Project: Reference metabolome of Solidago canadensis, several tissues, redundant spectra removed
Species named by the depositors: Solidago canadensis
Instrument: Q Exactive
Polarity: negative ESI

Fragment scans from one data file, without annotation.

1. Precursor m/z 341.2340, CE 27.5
{"MZ": [59.0127,71.0127,84.0206,89.0234,97.0285,101.0234,113.0236,171.1024,179.0558,341.2340], "intensity": [25,18,21,19,8,7,7,62,7,100]}

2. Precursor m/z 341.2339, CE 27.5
{"MZ": [59.0126,84.0206,89.0234,97.0649,171.1022,193.1230,225.1498,243.1607,253.1644,341.2340], "intensity": [11,9,8,9,20,13,17,7,8,100]}

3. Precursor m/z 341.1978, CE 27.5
{"MZ": [59.0127,71.0127,84.0206,85.0285,89.0234,97.0286,99.0442,101.0236,171.1023,179.0558], "intensity": [54,36,38,19,45,20,15,17,100,17]}

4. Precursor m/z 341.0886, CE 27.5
{"MZ": [59.0127,71.0127,89.0234,117.0338,134.0367,147.0294,149.0602,179.0708,193.0504,194.0541], "intensity": [8,7,6,9,75,5,7,10,100,7]}

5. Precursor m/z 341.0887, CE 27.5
{"MZ": [59.0127,71.0127,73.0283,87.0076,89.0233,119.0495,120.0525,135.0445,163.0397,195.0508], "intensity": [11,7,17,8,6,83,5,9,100,17]}

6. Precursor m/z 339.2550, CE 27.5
{"MZ": [57.0334,59.0127,71.0128,101.0237,134.0363,139.1123,167.1437,168.1468,183.0115,339.2547], "intensity": [5,14,1,1,1,2,42,2,7,100]}

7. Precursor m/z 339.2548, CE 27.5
{"MZ": [59.0126,279.2332,297.2441,298.2476,339.2547], "intensity": [100,7,44,5,16]}

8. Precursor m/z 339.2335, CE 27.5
{"MZ": [163.1123,164.1156,339.2334], "intensity": [100,5,64]}

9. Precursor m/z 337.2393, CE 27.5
{"MZ": [59.0127,59.9841,69.0333,85.0284,93.0336,155.1070,163.0396,183.1024,191.0555,337.2390], "intensity": [19,7,4,4,4,5,3,6,19,100]}

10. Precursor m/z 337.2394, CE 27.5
{"MZ": [59.0127,78.9578,277.2179,295.2285,296.2314,337.2375], "intensity": [100,2,7,35,3,16]}

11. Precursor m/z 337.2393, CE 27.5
{"MZ": [59.0126,78.9579,127.0760,152.9953,191.0558,259.2067,277.2180,293.2127,295.2286,337.2391], "intensity": [88,3,2,4,3,4,4,2,2,100]}

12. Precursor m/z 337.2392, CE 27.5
{"MZ": [59.0126,78.9579,165.1278,171.1024,172.1053,251.1656,277.0939,319.2294,320.2323,337.2392], "intensity": [11,1,3,17,1,10,2,7,1,100]}

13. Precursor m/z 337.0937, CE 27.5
{"MZ": [93.0336,111.0443,119.0495,120.0528,155.0346,163.0396,164.0429,173.0452,191.0558,337.0941], "intensity": [6,3,51,2,2,100,5,8,23,5]}

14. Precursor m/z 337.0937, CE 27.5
{"MZ": [85.0284,93.0336,111.0443,119.0495,155.0345,163.0396,164.0429,173.0451,191.0559,337.0927], "intensity": [3,6,3,51,2,100,4,8,34,7]}

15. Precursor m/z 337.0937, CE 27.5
{"MZ": [93.0336,119.0495,155.0343,163.0396,164.0427,173.0451,191.0558,337.0930], "intensity": [3,38,2,100,6,5,28,7]}

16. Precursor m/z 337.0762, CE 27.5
{"MZ": [58.9949,59.0127,65.0385,93.0335,102.9850,103.9935,119.0493,163.0394,191.0558,207.0485], "intensity": [19,11,6,7,100,5,7,11,36,17]}

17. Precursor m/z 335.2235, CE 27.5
{"MZ": [59.0126,135.0445,161.0238,173.0451,275.2021,276.2055,293.2127,335.2236], "intensity": [100,3,5,4,27,2,10,10]}

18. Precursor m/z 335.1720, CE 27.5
{"MZ": [59.0127,71.0127,85.0285,89.0234,101.0235,113.0236,113.0600,119.0343,155.1073,335.1719], "intensity": [63,29,5,22,16,10,9,9,21,100]}

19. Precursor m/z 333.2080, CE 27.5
{"MZ": [59.0126,127.0757,183.1390,271.2078,289.2180,290.2214,333.2078], "intensity": [13,31,11,3,100,10,47]}

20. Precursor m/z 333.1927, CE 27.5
{"MZ": [59.0127,71.0127,73.0284,85.0285,89.0234,101.0235,113.0236,161.0450,289.1201,333.1920], "intensity": [67,100,28,43,25,73,39,38,16,16]}

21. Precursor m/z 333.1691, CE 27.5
{"MZ": [57.0333,59.0127,137.0966,205.1602,207.1752,251.1659,252.1701,273.1480,289.2179,333.1685], "intensity": [5,26,100,5,70,98,6,39,12,45]}

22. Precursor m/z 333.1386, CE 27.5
{"MZ": [59.0127,87.0077,125.0963,139.1121,167.0893,185.1001,203.1109,273.1175,291.1281,333.1408], "intensity": [10,25,5,11,6,10,100,9,18,9]}

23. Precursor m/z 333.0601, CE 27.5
{"MZ": [78.9579,96.9686,152.9952,171.0059,241.0121,259.0234,333.0598], "intensity": [38,8,42,4,21,1,100]}

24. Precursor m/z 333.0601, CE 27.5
{"MZ": [78.9579,96.9687,152.9953,171.0059,241.0123,259.0233,333.0600], "intensity": [95,18,75,12,39,3,100]}

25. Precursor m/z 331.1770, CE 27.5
{"MZ": [59.0126,71.0127,73.0284,85.0284,89.0234,101.0235,113.0235,119.0343,161.0450,331.1815], "intensity": [80,100,23,38,38,70,38,15,46,26]}

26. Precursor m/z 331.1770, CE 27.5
{"MZ": [59.0126,71.0127,73.0284,85.0284,89.0234,101.0235,113.0235,119.0343,161.0450,331.1815], "intensity": [80,100,23,38,38,70,38,15,46,26]}

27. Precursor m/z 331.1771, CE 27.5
{"MZ": [59.0126,71.0127,73.0284,83.0128,85.0285,89.0234,101.0235,113.0236,119.0342,161.0450], "intensity": [100,95,10,8,25,77,55,36,35,9]}

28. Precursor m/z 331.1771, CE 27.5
{"MZ": [59.0126,71.0127,73.0284,83.0128,85.0284,89.0234,101.0235,113.0236,161.0451,331.1792], "intensity": [61,100,32,16,45,20,72,38,54,23]}

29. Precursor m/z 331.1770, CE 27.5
{"MZ": [59.0126,71.0127,73.0284,85.0284,89.0234,99.0078,101.0235,113.0236,161.0451,271.0255], "intensity": [41,100,32,41,14,13,58,38,39,13]}

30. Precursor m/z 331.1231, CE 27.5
{"MZ": [59.0127,71.0127,87.0078,97.0286,120.9957,191.0712,205.0871,209.1184,243.1063,331.1231], "intensity": [8,6,26,4,41,16,13,12,20,100]}
